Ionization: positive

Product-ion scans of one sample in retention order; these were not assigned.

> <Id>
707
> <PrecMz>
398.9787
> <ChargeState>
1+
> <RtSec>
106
#mz, Relative intensity
81.0680, 294
98.9759, 566
123.1183, 242
173.1313, 257
185.9965, 329
186.9909, 495
203.1305, 278
225.0129, 967
234.8943, 268
240.9871, 276
256.9664, 621
264.9898, 315
265.9911, 371
266.9849, 529
267.9869, 273
277.1430, 290
280.9678, 533
283.0035, 345
284.9984, 263
285.1864, 292
297.9280, 336
298.9417, 257
298.9779, 581
300.9662, 603
302.9676, 316
325.0266, 331
327.0032, 999
330.0076, 244
$$$$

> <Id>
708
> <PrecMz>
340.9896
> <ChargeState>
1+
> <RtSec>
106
#mz, Relative intensity
98.9748, 941
99.9794, 203
102.9992, 147
116.9882, 152
141.9929, 194
142.9853, 153
156.9627, 156
158.9642, 181
161.0735, 165
164.0282, 143
182.9833, 187
184.9807, 224
198.9393, 168
200.9719, 266
214.9576, 193
216.9509, 333
220.9545, 181
240.9909, 999
241.9881, 317
242.9837, 164
244.9779, 141
256.9657, 456
257.9725, 182
258.9592, 227
258.9730, 331
260.9581, 974
262.9736, 319
282.9651, 162
$$$$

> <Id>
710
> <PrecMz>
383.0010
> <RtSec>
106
#mz, Relative intensity
102.9663, 401
132.0801, 536
137.0903, 386
155.8949, 299
164.0053, 446
170.9814, 673
171.0532, 539
179.0360, 392
187.1583, 670
198.9780, 999
200.0767, 356
211.9092, 490
214.0569, 452
218.9094, 362
240.9365, 544
241.2984, 452
265.0862, 508
265.9895, 565
272.1846, 565
281.9732, 536
298.9812, 539
300.9743, 518
313.1053, 610
327.0092, 799
330.1678, 422
331.9025, 497
332.2248, 410
368.2254, 909
$$$$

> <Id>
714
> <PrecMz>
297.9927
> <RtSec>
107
#mz, Relative intensity
82.9973, 54
95.0857, 51
98.9764, 281
107.0533, 49
122.9771, 46
138.9630, 46
164.9906, 53
170.9828, 56
172.9449, 44
174.9416, 40
174.9871, 72
182.0236, 43
182.9990, 223
183.0892, 41
184.9997, 85
186.0047, 47
200.9657, 206
214.9554, 135
215.0701, 42
218.9500, 40
218.9776, 453
223.0375, 45
225.0097, 999
226.0124, 271
227.0137, 255
228.0142, 66
240.9884, 94
241.9921, 42
$$$$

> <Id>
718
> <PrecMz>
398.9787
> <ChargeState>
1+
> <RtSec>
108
#mz, Relative intensity
127.0656, 316
137.1300, 317
152.1070, 307
187.1502, 247
198.9776, 276
208.0829, 311
214.9628, 259
221.8926, 416
225.0117, 999
240.9847, 279
241.9887, 391
256.9646, 393
264.9945, 803
265.9940, 436
266.9843, 384
283.0020, 650
300.9118, 421
300.9650, 546
302.9688, 250
318.8885, 284
327.0018, 553
328.0223, 271
328.3993, 289
329.0071, 623
344.0941, 316
356.9669, 306
360.1907, 307
385.3112, 286
$$$$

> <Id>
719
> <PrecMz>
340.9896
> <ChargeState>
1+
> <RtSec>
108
#mz, Relative intensity
98.9745, 984
99.9827, 168
162.1395, 148
172.9428, 191
196.9447, 168
198.9742, 133
199.9764, 180
200.9726, 188
202.9474, 220
203.1186, 142
212.9384, 133
218.9478, 138
226.0232, 139
239.9631, 139
240.1408, 179
240.9601, 205
240.9901, 999
242.9919, 204
256.9641, 447
257.9679, 195
258.1952, 163
258.9655, 354
259.9606, 142
260.9578, 883
260.9861, 177
262.9710, 220
281.2337, 239
310.2111, 141
$$$$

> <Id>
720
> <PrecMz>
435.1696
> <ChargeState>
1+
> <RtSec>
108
#mz, Relative intensity
121.9113, 27
145.0066, 80
151.1272, 20
166.9715, 71
168.9666, 36
172.9434, 21
205.9883, 23
214.9543, 78
247.0347, 69
249.0497, 999
250.0512, 107
251.0481, 482
252.0510, 53
253.0420, 21
294.1129, 40
308.0332, 85
309.0362, 41
310.0311, 87
312.0300, 28
314.9565, 35
356.9720, 64
390.1105, 102
392.1098, 98
393.1109, 22
435.1710, 144
$$$$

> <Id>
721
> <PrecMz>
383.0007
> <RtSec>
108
#mz, Relative intensity
123.0777, 313
131.0798, 282
156.9641, 248
218.0910, 254
224.9808, 292
242.9835, 343
250.1183, 286
255.1916, 412
258.0240, 248
259.9763, 327
260.9456, 429
260.9625, 514
262.1165, 398
279.1843, 465
281.9746, 999
282.9647, 566
285.9982, 621
286.9936, 305
297.2259, 266
298.9797, 471
299.0119, 299
300.9756, 859
303.1962, 416
317.2217, 229
323.2376, 311
323.9836, 638
327.0138, 252
365.3341, 242
$$$$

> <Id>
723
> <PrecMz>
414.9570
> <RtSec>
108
#mz, Relative intensity
105.0716, 338
124.0862, 431
129.0553, 517
145.0999, 720
161.0964, 389
181.9697, 628
182.0873, 316
214.9599, 597
234.8896, 303
240.9877, 389
242.8902, 365
256.9692, 329
280.9711, 719
281.0934, 382
281.9728, 477
282.0993, 334
287.0032, 513
288.3556, 373
300.9753, 427
304.9434, 451
316.9429, 486
342.9890, 999
344.9798, 385
345.2525, 387
345.9839, 314
348.2550, 307
358.0838, 305
398.2808, 595
$$$$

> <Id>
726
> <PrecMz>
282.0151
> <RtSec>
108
#mz, Relative intensity
82.9968, 167
98.9749, 999
105.0721, 101
106.9659, 83
110.0223, 105
122.9795, 93
126.9890, 68
134.0976, 304
140.9980, 221
151.0909, 132
156.9652, 83
175.0078, 77
180.9658, 114
184.0471, 114
184.9873, 388
185.9275, 74
198.9779, 918
199.9791, 120
200.9773, 435
203.0000, 444
204.0001, 109
210.1312, 84
225.0104, 248
226.0139, 86
227.0098, 73
242.9464, 100
245.0080, 120
257.0781, 105
$$$$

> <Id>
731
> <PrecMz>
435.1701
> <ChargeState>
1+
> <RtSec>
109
#mz, Relative intensity
132.9840, 20
145.0089, 29
166.9706, 79
190.0659, 22
205.9869, 26
214.9555, 36
247.0328, 137
248.0383, 44
249.0500, 999
250.0504, 104
251.0480, 536
252.0487, 55
294.1052, 38
308.0317, 58
310.0314, 65
356.9712, 28
390.1134, 124
391.1132, 24
392.1116, 122
393.1124, 27
435.1708, 108
$$$$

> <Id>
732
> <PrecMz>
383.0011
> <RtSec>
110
#mz, Relative intensity
137.0419, 512
144.9225, 426
158.9666, 320
180.0837, 334
186.0919, 310
197.1207, 473
198.9770, 363
200.9785, 546
230.1550, 404
237.0159, 322
240.9878, 999
257.9396, 308
260.9662, 420
274.9258, 345
280.9702, 873
282.9627, 926
282.9800, 491
282.9934, 342
283.9646, 347
284.0003, 365
284.9865, 365
286.9891, 473
287.9971, 316
295.0572, 342
299.9799, 687
300.9781, 869
304.9114, 328
323.2021, 359
$$$$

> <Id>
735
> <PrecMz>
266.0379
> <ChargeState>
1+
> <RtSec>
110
#mz, Relative intensity
95.0606, 74
100.9740, 87
101.8630, 49
122.9513, 72
123.9786, 109
140.9898, 352
141.9908, 188
142.9805, 81
144.9192, 53
145.0284, 82
146.9193, 146
165.9889, 67
173.0841, 68
176.1229, 42
179.1216, 73
182.9999, 876
184.0008, 600
184.9970, 999
185.0342, 63
185.9495, 34
185.9938, 111
186.9922, 130
197.0614, 42
201.0079, 102
223.9822, 94
240.1049, 52
241.1316, 61
250.1078, 76
$$$$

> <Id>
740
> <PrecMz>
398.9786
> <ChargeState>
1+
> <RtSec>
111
#mz, Relative intensity
149.0671, 293
178.1293, 220
198.9807, 287
212.9965, 241
214.9600, 407
215.1032, 405
216.9210, 233
225.0124, 294
240.9085, 275
240.9940, 363
241.0496, 275
256.9611, 527
262.1835, 290
265.9938, 287
285.0062, 387
288.9883, 226
296.9472, 402
298.9805, 430
300.0094, 240
300.9351, 239
300.9704, 999
301.9667, 223
327.0154, 928
328.0049, 248
329.0052, 273
341.9934, 430
372.1912, 247
380.2239, 317
$$$$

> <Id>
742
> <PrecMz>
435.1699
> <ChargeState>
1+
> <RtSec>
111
#mz, Relative intensity
107.9881, 28
132.9827, 26
151.1225, 26
166.9702, 56
168.9663, 34
203.9910, 23
214.9533, 46
247.0308, 61
249.0491, 999
250.0529, 198
251.0482, 469
252.0458, 36
267.0607, 52
280.9668, 27
308.0341, 113
310.0325, 31
356.9673, 42
390.1107, 62
391.1155, 35
392.1152, 76
393.1204, 27
435.1689, 105
$$$$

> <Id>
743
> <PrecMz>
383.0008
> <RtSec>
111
#mz, Relative intensity
81.0752, 330
98.9750, 483
107.0483, 358
134.1032, 305
136.0733, 404
155.0701, 398
162.0996, 276
196.1152, 286
198.9788, 999
199.9771, 305
200.0783, 396
225.0162, 278
235.9955, 315
238.9590, 404
242.9876, 468
268.9594, 261
274.1401, 261
282.9668, 922
283.0054, 765
285.9957, 624
288.7326, 274
299.9731, 761
300.9757, 396
309.1321, 286
317.2264, 259
343.9972, 305
344.9969, 448
365.1845, 305
$$$$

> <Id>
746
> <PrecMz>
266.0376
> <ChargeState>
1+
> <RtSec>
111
#mz, Relative intensity
82.0623, 74
84.9956, 94
98.9790, 52
100.9746, 61
117.0762, 84
119.0837, 54
120.0498, 81
122.9801, 158
124.9791, 62
125.0752, 63
136.0624, 161
140.9873, 108
141.0697, 69
142.0118, 67
142.9835, 137
152.0892, 59
159.0816, 98
164.9858, 84
166.9598, 53
166.9864, 149
170.1267, 98
183.0005, 999
183.9996, 153
184.9978, 981
185.1862, 73
185.9974, 278
186.9916, 112
197.0907, 52
$$$$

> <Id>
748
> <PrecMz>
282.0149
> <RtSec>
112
#mz, Relative intensity
95.0845, 131
98.9757, 999
111.0790, 66
115.0579, 108
134.0963, 345
135.0578, 114
137.0592, 65
140.9926, 101
142.0012, 79
156.9661, 390
163.1151, 68
184.9897, 266
185.1528, 67
185.9890, 102
198.9772, 579
199.9800, 146
200.9735, 395
202.9801, 108
202.9989, 460
211.1412, 111
225.0124, 272
226.0293, 130
242.9514, 67
245.0069, 234
257.0521, 98
257.0952, 81
267.0174, 122
268.0388, 96
$$$$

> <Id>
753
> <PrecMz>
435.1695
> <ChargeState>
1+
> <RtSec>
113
#mz, Relative intensity
144.1034, 28
145.0098, 72
166.9682, 81
168.9689, 35
171.1462, 36
201.0688, 34
203.9946, 57
212.9919, 32
214.9532, 94
245.9905, 41
247.0352, 68
249.0509, 999
250.0511, 119
251.0469, 335
252.0600, 54
280.9778, 43
294.1072, 57
296.9422, 52
308.0302, 74
314.9585, 105
319.1025, 35
356.9663, 126
358.9563, 36
376.9106, 37
390.1089, 141
392.1123, 55
420.2731, 33
435.1695, 141
$$$$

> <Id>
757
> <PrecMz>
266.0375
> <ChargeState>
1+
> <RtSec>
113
#mz, Relative intensity
91.0544, 61
93.0678, 68
100.9731, 105
110.0266, 55
115.9635, 73
122.9778, 120
136.0626, 146
136.1533, 46
137.0644, 55
140.9896, 132
141.9843, 72
142.9860, 135
144.9904, 47
164.9880, 171
181.0781, 64
183.0006, 999
184.0049, 317
184.9967, 532
185.9927, 79
185.9995, 124
186.9947, 142
197.0250, 56
202.0168, 69
202.7598, 42
209.1120, 93
228.2342, 89
237.0541, 53
254.7676, 37
$$$$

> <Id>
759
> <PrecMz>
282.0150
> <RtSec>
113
#mz, Relative intensity
97.0645, 93
98.9765, 944
99.9797, 135
107.0850, 106
110.1077, 95
119.0833, 168
134.0984, 240
140.0008, 89
142.9821, 243
156.0029, 101
156.9662, 444
157.9731, 88
175.9509, 135
181.9664, 91
184.9877, 545
198.9774, 999
199.9790, 521
200.9757, 599
202.1360, 107
202.9993, 850
213.1235, 91
225.0132, 336
225.1857, 116
240.1268, 91
242.0592, 143
243.1524, 101
245.0097, 233
253.0955, 125
$$$$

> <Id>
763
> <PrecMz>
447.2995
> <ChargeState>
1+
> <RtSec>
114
#mz, Relative intensity
98.0964, 135
98.9772, 164
102.9996, 162
114.0900, 173
128.1051, 134
133.0999, 140
171.1499, 404
180.1769, 129
182.1667, 257
191.0719, 999
196.1300, 125
206.0841, 320
240.2146, 153
240.9857, 278
242.2255, 393
248.1292, 961
255.1896, 192
265.0808, 183
309.0409, 150
336.9732, 157
342.9808, 136
390.2444, 304
392.0312, 138
404.2616, 587
405.9737, 162
418.2779, 409
431.2609, 250
447.3004, 393
$$$$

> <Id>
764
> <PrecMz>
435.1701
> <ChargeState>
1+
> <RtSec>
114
#mz, Relative intensity
125.0315, 114
135.0858, 207
157.0999, 171
159.0819, 117
165.1296, 135
173.1377, 151
191.0686, 131
203.9904, 124
208.0478, 116
214.9546, 346
248.9067, 112
249.0486, 999
250.0538, 163
251.0471, 476
252.0464, 137
253.1527, 125
256.9630, 200
262.9870, 145
266.1022, 108
296.1092, 199
310.0278, 159
338.9686, 238
343.9779, 123
348.3599, 135
356.9749, 659
358.9503, 118
390.1159, 320
392.1146, 219
$$$$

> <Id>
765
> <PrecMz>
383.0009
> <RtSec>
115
#mz, Relative intensity
99.9848, 243
120.0905, 300
145.1018, 342
163.1111, 326
167.1638, 324
198.9820, 318
200.0780, 282
214.9573, 306
216.9664, 251
238.9632, 324
240.9874, 404
245.2297, 220
258.9661, 535
272.0470, 223
280.9663, 352
282.9636, 233
282.9799, 220
299.9790, 539
300.9764, 999
302.9747, 321
305.2510, 215
316.0828, 282
325.1491, 261
342.9887, 377
344.9893, 321
364.2597, 254
366.2994, 218
368.1647, 311
$$$$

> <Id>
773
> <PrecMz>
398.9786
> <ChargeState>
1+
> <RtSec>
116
#mz, Relative intensity
143.0881, 163
178.1243, 174
202.9816, 213
208.1361, 174
212.9795, 176
214.9539, 333
225.0139, 675
243.1764, 179
245.1672, 247
255.8459, 149
256.9644, 422
258.9546, 156
264.9927, 330
266.9870, 366
267.0699, 296
269.2262, 188
276.1017, 161
283.0133, 188
283.9981, 288
298.9288, 248
299.1634, 181
300.9675, 999
322.0186, 224
326.0273, 373
326.9989, 635
329.1577, 152
336.1262, 210
344.9773, 188
$$$$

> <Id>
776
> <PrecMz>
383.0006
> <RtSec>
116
#mz, Relative intensity
109.0995, 272
169.9121, 273
170.9817, 361
198.9763, 505
204.1405, 240
214.9614, 365
240.9826, 368
240.9950, 340
257.2302, 252
260.9575, 612
264.9895, 403
269.1203, 277
269.9969, 251
281.9724, 301
282.9715, 244
284.9872, 999
286.9542, 345
298.9452, 261
298.9803, 454
299.9825, 424
300.9937, 309
302.1439, 296
302.9726, 303
304.9973, 296
312.9226, 389
324.9792, 687
325.0133, 282
325.2041, 294
$$$$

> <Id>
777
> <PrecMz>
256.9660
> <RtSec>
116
#mz, Relative intensity
100.9760, 178
105.0698, 121
116.9709, 80
118.9202, 290
126.0637, 53
136.0354, 43
136.9316, 999
138.9565, 96
152.0538, 242
158.9541, 236
176.9661, 429
183.0011, 195
184.0011, 63
198.1327, 123
205.9816, 57
217.1307, 120
242.0931, 98
$$$$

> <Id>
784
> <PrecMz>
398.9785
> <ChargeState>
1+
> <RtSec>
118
#mz, Relative intensity
107.0160, 271
148.0728, 278
151.0777, 276
174.9459, 378
191.1341, 228
214.9602, 281
225.0109, 585
234.8933, 361
237.8935, 190
240.9859, 999
258.9630, 209
264.9891, 223
265.9868, 333
273.9519, 281
283.0612, 295
283.9736, 269
284.0683, 318
285.0013, 242
300.9720, 773
302.9634, 442
308.1415, 228
327.0177, 312
328.0216, 262
336.0910, 204
342.9905, 290
356.6675, 216
360.9624, 286
382.2422, 223
$$$$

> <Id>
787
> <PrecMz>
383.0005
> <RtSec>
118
#mz, Relative intensity
91.0520, 257
123.0678, 288
143.0872, 295
147.1162, 512
173.0844, 340
198.9765, 476
200.0381, 405
212.9892, 380
213.1342, 286
214.9550, 740
214.9872, 295
240.9911, 834
241.9905, 282
251.1401, 440
258.0238, 333
265.0037, 545
280.9717, 822
282.9672, 718
283.0091, 264
284.9626, 358
284.9928, 999
301.9782, 565
312.2547, 456
316.9570, 317
320.9103, 353
342.9945, 295
351.2256, 248
364.9182, 346
$$$$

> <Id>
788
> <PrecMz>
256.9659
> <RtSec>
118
#mz, Relative intensity
83.0483, 129
85.0002, 123
98.9761, 592
118.0618, 113
121.1003, 166
124.0752, 210
126.9441, 175
132.9461, 89
135.1240, 89
136.9308, 999
145.0080, 100
164.0554, 120
175.1197, 69
176.9665, 310
178.9441, 89
189.0908, 119
195.0386, 140
198.9612, 90
203.1193, 49
212.0459, 124
212.1099, 67
242.1220, 110
$$$$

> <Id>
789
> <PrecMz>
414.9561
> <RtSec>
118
#mz, Relative intensity
95.0508, 380
119.0900, 394
159.1153, 400
175.0935, 329
180.1096, 435
190.0674, 378
191.0692, 359
198.9735, 414
214.9535, 400
239.0011, 306
240.9854, 419
254.1174, 354
280.9707, 758
294.9099, 442
299.9808, 605
300.9757, 541
301.9727, 470
302.2182, 580
314.0383, 398
316.9407, 813
322.9841, 382
339.2973, 525
340.9890, 842
342.9855, 999
364.2891, 483
372.0661, 348
385.1236, 364
398.2983, 440
$$$$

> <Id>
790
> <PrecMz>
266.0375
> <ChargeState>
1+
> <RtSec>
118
#mz, Relative intensity
82.9650, 101
83.0513, 158
89.0590, 97
94.0698, 89
98.9784, 102
102.0644, 85
106.1185, 89
109.0836, 81
114.9603, 78
116.0557, 79
118.0451, 89
122.9776, 126
125.9822, 176
136.0616, 135
140.9880, 237
141.0083, 90
142.9866, 176
161.0811, 79
182.9793, 130
183.0000, 767
184.0078, 202
184.9971, 999
186.0022, 197
186.9938, 343
197.0958, 93
201.0093, 137
202.0252, 89
237.0728, 80
$$$$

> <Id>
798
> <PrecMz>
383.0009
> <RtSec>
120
#mz, Relative intensity
132.0820, 224
157.1007, 327
160.1159, 398
161.1369, 273
175.0977, 202
201.9770, 318
218.9469, 200
224.9238, 264
229.1170, 314
240.0294, 215
240.9879, 999
241.9869, 243
258.9565, 240
260.9592, 240
271.9754, 256
281.9736, 667
284.9489, 286
285.0467, 270
286.9906, 271
300.9751, 458
323.1294, 449
323.9833, 300
328.1972, 199
340.3289, 288
359.1110, 366
363.9176, 310
369.1313, 291
369.2187, 215
$$$$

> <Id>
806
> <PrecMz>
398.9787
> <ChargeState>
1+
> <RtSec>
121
#mz, Relative intensity
98.9780, 454
124.0749, 221
146.0941, 420
177.1304, 285
203.1139, 253
205.0840, 290
218.9486, 270
225.0107, 836
227.0061, 268
241.9565, 287
242.9915, 330
253.1220, 324
254.0536, 217
256.9636, 776
258.9602, 339
261.0580, 247
281.2251, 294
302.2204, 487
316.9190, 394
318.9270, 219
327.0096, 999
328.0118, 450
329.0065, 262
342.9830, 727
355.2832, 317
360.2688, 298
360.9605, 380
366.3203, 304
$$$$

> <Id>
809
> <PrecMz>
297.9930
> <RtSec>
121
#mz, Relative intensity
98.9753, 194
106.0714, 81
122.9776, 130
134.1087, 106
136.9227, 121
141.9751, 87
143.0183, 104
154.9343, 130
164.0377, 93
172.9410, 85
174.9359, 85
181.0198, 125
183.0002, 387
184.0030, 238
198.9768, 85
200.9642, 792
214.9545, 352
215.9561, 106
218.9767, 630
224.9815, 82
225.0099, 999
226.0184, 186
227.0074, 147
227.0171, 175
228.0085, 263
240.9903, 242
241.9928, 137
262.1760, 102
$$$$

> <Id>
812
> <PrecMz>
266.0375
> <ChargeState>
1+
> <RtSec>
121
#mz, Relative intensity
98.9772, 221
100.9740, 135
110.0742, 138
121.0519, 160
121.0992, 116
122.9519, 195
133.0635, 172
136.0634, 238
140.9884, 263
141.0055, 234
149.1063, 90
154.1050, 150
160.9952, 122
166.0003, 115
183.0011, 999
183.9990, 721
184.9951, 724
185.0113, 181
185.9979, 460
186.9912, 88
188.1526, 126
195.0895, 190
197.0574, 147
197.1301, 94
207.0795, 153
210.1377, 88
225.1434, 102
226.0614, 128
$$$$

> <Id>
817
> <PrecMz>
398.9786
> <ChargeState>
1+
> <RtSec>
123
#mz, Relative intensity
130.0734, 403
135.1224, 476
136.9393, 307
145.1009, 324
155.0861, 345
168.0385, 257
169.0966, 247
200.9877, 238
225.0074, 410
225.0207, 437
226.0142, 334
256.9675, 753
258.1520, 328
258.9204, 450
260.9600, 632
265.9880, 905
266.9870, 285
280.9650, 390
299.8810, 506
300.9213, 362
300.9679, 999
305.2311, 249
314.9608, 558
327.0162, 371
329.0148, 255
344.1475, 388
356.9364, 274
381.3550, 304
$$$$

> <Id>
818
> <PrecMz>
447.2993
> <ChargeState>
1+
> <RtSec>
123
#mz, Relative intensity
105.0720, 100
114.0953, 120
157.1363, 194
171.1502, 210
191.0706, 999
192.0725, 124
192.0815, 96
197.1272, 153
206.0833, 251
225.0108, 120
226.1579, 110
240.1694, 148
240.2116, 159
240.9881, 259
241.9969, 141
242.2235, 200
248.1292, 788
249.1397, 107
361.2107, 176
390.2461, 222
392.2573, 719
393.2596, 129
404.2581, 444
405.2608, 143
418.2761, 378
419.2731, 95
432.1892, 107
447.2990, 914
$$$$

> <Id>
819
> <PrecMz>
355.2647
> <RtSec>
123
#mz, Relative intensity
98.9746, 402
107.0918, 173
133.0642, 290
136.9332, 235
145.1010, 243
159.1191, 214
161.1312, 189
164.0140, 183
174.0579, 189
185.1309, 335
203.1725, 177
214.9573, 999
215.9998, 178
216.9476, 247
226.9750, 229
228.9733, 308
240.9882, 947
242.9875, 377
249.1491, 197
254.9969, 185
256.9653, 408
258.9620, 270
264.9912, 366
266.9856, 341
283.0021, 254
296.9443, 219
309.2628, 330
355.2672, 177
$$$$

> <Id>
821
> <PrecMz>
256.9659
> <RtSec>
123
#mz, Relative intensity
77.0389, 231
98.9736, 284
106.0130, 105
110.1026, 174
112.9215, 105
119.0530, 106
123.0477, 155
136.9310, 999
138.0652, 92
140.9877, 189
157.0337, 118
176.9628, 170
177.9590, 117
182.9613, 99
183.0017, 236
183.9919, 110
184.9938, 221
185.1292, 155
185.9878, 149
199.0897, 163
200.1982, 137
205.9983, 116
222.1785, 152
227.1191, 266
228.1235, 430
229.1323, 287
242.1409, 658
243.1495, 194
$$$$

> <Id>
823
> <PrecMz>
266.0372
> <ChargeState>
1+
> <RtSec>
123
#mz, Relative intensity
83.0846, 126
89.0596, 109
100.9767, 145
102.9659, 114
104.9914, 112
107.0590, 142
111.0808, 91
126.0216, 142
131.0915, 122
139.0761, 233
140.9870, 457
142.9860, 271
143.9844, 260
146.1031, 108
146.9175, 170
152.0613, 198
164.9874, 220
165.8947, 94
167.9949, 143
182.9749, 115
182.9997, 781
184.0048, 672
184.9957, 999
186.0389, 126
186.9933, 561
201.0163, 168
203.0064, 260
213.0567, 112
$$$$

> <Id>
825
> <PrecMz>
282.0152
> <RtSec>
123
#mz, Relative intensity
98.9747, 999
117.0704, 45
134.0964, 595
142.9749, 45
143.0622, 59
152.0736, 48
154.0851, 51
156.9669, 204
157.9637, 66
170.9817, 75
184.9887, 293
191.1493, 52
198.9780, 707
199.1088, 68
199.9819, 135
200.9738, 191
202.9694, 60
202.9997, 403
204.0009, 89
209.1089, 58
215.1050, 59
217.0233, 47
221.0143, 91
226.0165, 76
229.0477, 73
230.0809, 56
239.0388, 113
245.0183, 158
$$$$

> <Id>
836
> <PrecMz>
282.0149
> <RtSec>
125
#mz, Relative intensity
92.0583, 62
98.9755, 999
105.0744, 74
128.9474, 73
133.0651, 92
134.0965, 120
140.9865, 76
143.0307, 68
156.9667, 269
169.0769, 68
176.1462, 67
182.9726, 102
182.9966, 56
184.9561, 84
184.9876, 128
198.9762, 645
199.9092, 57
199.9757, 147
200.9763, 206
202.9991, 768
204.0089, 113
215.1170, 73
221.0116, 299
225.0140, 160
226.1185, 71
257.0429, 109
266.0317, 62
268.0428, 99
$$$$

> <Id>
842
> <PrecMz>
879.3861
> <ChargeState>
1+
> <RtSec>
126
#mz, Relative intensity
177.0572, 220
247.8098, 125
265.1573, 879
291.1366, 373
292.1362, 105
351.0829, 75
413.2125, 298
416.2821, 66
427.8693, 52
439.1840, 259
439.2041, 128
465.2018, 73
589.2592, 227
590.1722, 67
590.2105, 50
590.2588, 264
615.2519, 315
616.2359, 200
616.2616, 79
703.3405, 564
703.3889, 55
704.3743, 97
729.1253, 51
785.0945, 158
791.2139, 115
800.8370, 78
837.8077, 93
879.3845, 999
$$$$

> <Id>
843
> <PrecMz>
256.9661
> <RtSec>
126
#mz, Relative intensity
72.0424, 134
82.0122, 123
98.9773, 241
118.9238, 262
134.1021, 81
135.0561, 171
136.9326, 999
141.0004, 118
142.9844, 72
144.9931, 109
156.9643, 201
158.0183, 101
158.9550, 198
175.0691, 98
176.9680, 84
195.9178, 85
199.0909, 164
201.9731, 102
202.9376, 55
202.9978, 82
213.1038, 98
227.1192, 301
228.1257, 148
229.1358, 184
241.1365, 112
242.1432, 422
243.0411, 144
243.1500, 94
$$$$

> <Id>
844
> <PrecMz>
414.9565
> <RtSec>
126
#mz, Relative intensity
107.0841, 306
131.0845, 386
132.0434, 342
139.0387, 368
167.0715, 999
174.9401, 384
175.1088, 306
183.1188, 397
214.9557, 271
216.9574, 342
224.1212, 364
240.9858, 342
241.1340, 368
247.1098, 299
256.9710, 245
257.1897, 262
262.0796, 323
298.9792, 726
306.1685, 251
319.8289, 282
342.9829, 496
343.9925, 546
344.9795, 351
358.9694, 331
359.2291, 410
378.1631, 362
381.3186, 345
382.2050, 312
$$$$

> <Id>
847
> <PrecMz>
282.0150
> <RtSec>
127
#mz, Relative intensity
82.9472, 47
91.0564, 86
98.9764, 813
101.0579, 139
134.0977, 111
150.0919, 98
150.8159, 32
157.0030, 131
161.9963, 62
180.9653, 165
184.9882, 529
185.9866, 83
194.0611, 66
198.9771, 617
199.9802, 264
200.9821, 206
202.9997, 999
203.9997, 160
214.1425, 64
218.9830, 84
219.1081, 28
224.0308, 99
226.9839, 41
227.0196, 73
245.0097, 280
245.1200, 90
$$$$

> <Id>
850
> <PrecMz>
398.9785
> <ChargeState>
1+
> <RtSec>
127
#mz, Relative intensity
137.0829, 290
164.1066, 342
172.9421, 299
225.0084, 682
238.8839, 350
238.9706, 389
240.9835, 404
242.0063, 278
243.1285, 453
252.0063, 598
256.9672, 999
295.0859, 332
298.9422, 490
300.9141, 356
300.9839, 282
301.9680, 400
302.9606, 379
308.1217, 299
315.9641, 292
325.0137, 490
327.0076, 429
328.0145, 373
329.0054, 433
332.2378, 284
357.0014, 539
365.2825, 377
370.2482, 400
381.2167, 340
$$$$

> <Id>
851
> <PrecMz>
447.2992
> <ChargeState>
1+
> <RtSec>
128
#mz, Relative intensity
100.0763, 100
157.1335, 151
182.1647, 107
183.1481, 246
191.0720, 999
193.0849, 83
206.0812, 324
214.1640, 75
226.1600, 78
242.2238, 123
242.9889, 115
246.1158, 92
248.1319, 432
265.0266, 94
268.2036, 177
331.0271, 110
355.2746, 76
358.9544, 89
361.2215, 97
361.9295, 76
390.2442, 182
391.2422, 75
392.2570, 139
404.2611, 307
405.2576, 192
418.2705, 329
430.2962, 113
447.3030, 506
$$$$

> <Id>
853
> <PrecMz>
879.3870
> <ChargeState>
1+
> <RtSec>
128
#mz, Relative intensity
177.0510, 57
223.1905, 27
265.1540, 183
291.1318, 97
325.1094, 177
422.1592, 66
439.2032, 103
452.9046, 31
476.2586, 25
550.7758, 41
589.2605, 287
590.2592, 143
590.2993, 70
592.4523, 37
638.3924, 35
657.7486, 33
703.2804, 31
703.3391, 387
704.3440, 132
705.1775, 49
756.6603, 23
780.2650, 78
797.1787, 45
844.2131, 54
879.3934, 999
$$$$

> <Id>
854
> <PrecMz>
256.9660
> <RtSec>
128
#mz, Relative intensity
91.0520, 193
92.0581, 171
95.0229, 112
98.9748, 604
107.0490, 124
112.0513, 352
114.9466, 145
116.9684, 167
118.9212, 279
131.0840, 165
136.9316, 853
137.0255, 251
140.9842, 206
145.0144, 160
145.1028, 107
151.0306, 214
158.0125, 172
176.9685, 384
182.9953, 193
190.0864, 197
199.0865, 246
211.1298, 244
227.1165, 644
228.1290, 357
228.1372, 203
229.1350, 172
242.1462, 999
243.1401, 206
$$$$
